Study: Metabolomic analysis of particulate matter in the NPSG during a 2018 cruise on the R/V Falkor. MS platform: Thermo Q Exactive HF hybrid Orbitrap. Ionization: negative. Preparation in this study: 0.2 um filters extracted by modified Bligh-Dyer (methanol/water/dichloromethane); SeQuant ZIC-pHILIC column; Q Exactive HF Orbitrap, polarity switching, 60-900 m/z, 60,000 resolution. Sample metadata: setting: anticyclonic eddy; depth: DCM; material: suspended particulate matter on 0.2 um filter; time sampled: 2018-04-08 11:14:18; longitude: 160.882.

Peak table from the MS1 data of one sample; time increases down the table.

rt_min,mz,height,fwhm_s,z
8.54,121.040,8.4e4,27,-
8.54,96.911,6.8e4,12,-
8.54,187.883,6.6e4,15,-
8.54,291.067,6.2e4,21,-
8.54,259.921,5.5e4,6,-
8.54,197.808,4.3e4,14,-
8.55,108.936,1.0e5,43,-
8.55,335.172,5.6e4,6,-
8.55,200.951,4.5e4,19,-
8.57,252.942,1.9e5,36,-
8.57,61.036,7.6e4,28,-
8.57,256.236,6.8e4,11,-
8.57,94.913,5.0e4,11,-
8.58,289.070,1.6e5,23,-
8.58,257.939,6.4e4,10,-
8.58,128.864,3.7e4,6,-
8.60,217.048,4.9e5,17,1
8.60,276.932,1.0e5,37,-
8.60,188.847,4.8e4,9,-
8.62,293.176,3.7e4,13,-
8.63,95.024,1.3e5,14,-
8.63,99.019,6.4e4,9,-
8.63,216.089,6.3e4,23,-
8.63,257.103,5.1e4,19,-
8.65,90.009,1.0e5,29,-
8.65,195.810,5.8e4,23,-
8.65,303.145,4.4e4,12,-
8.66,219.045,1.8e5,17,-
8.66,60.870,1.6e5,8,-
8.66,181.071,1.1e5,16,-
8.66,202.073,7.0e4,10,-
8.66,117.055,5.5e4,15,-
8.66,107.037,5.0e4,8,-
8.66,247.119,4.8e4,29,-
8.68,65.013,2.1e5,11,-
8.68,66.009,1.3e5,10,-
8.69,134.035,2.1e5,10,-
8.69,163.062,1.7e5,10,-
8.69,189.077,1.5e5,6,-
8.69,172.028,8.8e4,11,-
8.69,61.027,8.1e4,17,-
8.69,89.013,7.1e4,14,-
8.69,137.035,7.0e4,12,-
8.69,160.051,6.8e4,17,-
8.69,69.008,6.7e4,17,-
8.69,210.078,6.5e4,14,-
8.69,247.082,6.5e4,5,-
8.69,213.089,6.4e4,12,-
8.69,146.035,6.0e4,9,-
8.69,184.062,5.8e4,17,-
8.69,239.106,4.8e4,5,-
8.69,160.062,4.7e4,8,-
8.69,61.010,4.6e4,11,-
8.69,138.030,3.4e4,9,-
8.71,131.035,2.3e5,10,-
8.71,148.051,2.2e5,9,-
8.71,133.051,1.9e5,8,-
8.71,61.017,1.3e5,6,-
8.71,172.062,9.7e4,21,-
8.71,146.071,9.3e4,12,-
8.71,116.024,7.8e4,8,-
8.71,133.040,6.9e4,5,-
8.71,188.057,4.1e4,6,-
8.71,305.125,4.0e4,6,-
8.71,199.061,3.3e4,6,-
8.72,60.983,3.3e5,16,-
8.72,93.008,1.4e5,12,-
8.72,203.056,5.1e4,17,-
8.72,183.067,4.8e4,5,-
8.72,346.872,3.6e4,8,-
8.74,60.967,2.9e5,6,-
8.74,100.003,5.6e4,17,-
8.74,120.019,5.1e4,13,-
8.74,347.172,5.1e4,26,-
8.74,191.092,4.3e4,13,-
8.74,99.969,4.2e4,20,-
8.74,174.066,3.6e4,5,-
8.75,61.017,1.9e5,10,-
8.75,171.831,3.4e4,11,-
8.77,131.035,1.3e5,14,-
8.77,196.064,4.8e4,30,-
8.77,61.004,4.3e4,8,-
8.77,128.515,4.1e4,29,-
8.78,248.054,5.9e4,16,-
8.78,227.352,4.6e4,6,-
8.78,209.934,4.0e4,10,-
8.78,158.046,3.8e4,8,-
8.78,256.236,3.6e4,12,-
8.80,111.926,5.0e5,31,-
8.80,61.001,2.4e5,14,-
8.80,130.956,6.7e4,17,-
8.80,261.098,5.6e4,25,-
8.80,205.849,4.7e4,6,-
8.80,96.008,4.5e4,31,-
8.80,113.060,3.7e4,26,-
8.81,177.040,4.7e4,9,-
8.83,246.057,1.5e5,61,-
8.83,60.870,1.4e5,11,-
8.83,131.274,4.1e4,11,-
8.83,130.504,4.0e4,21,-
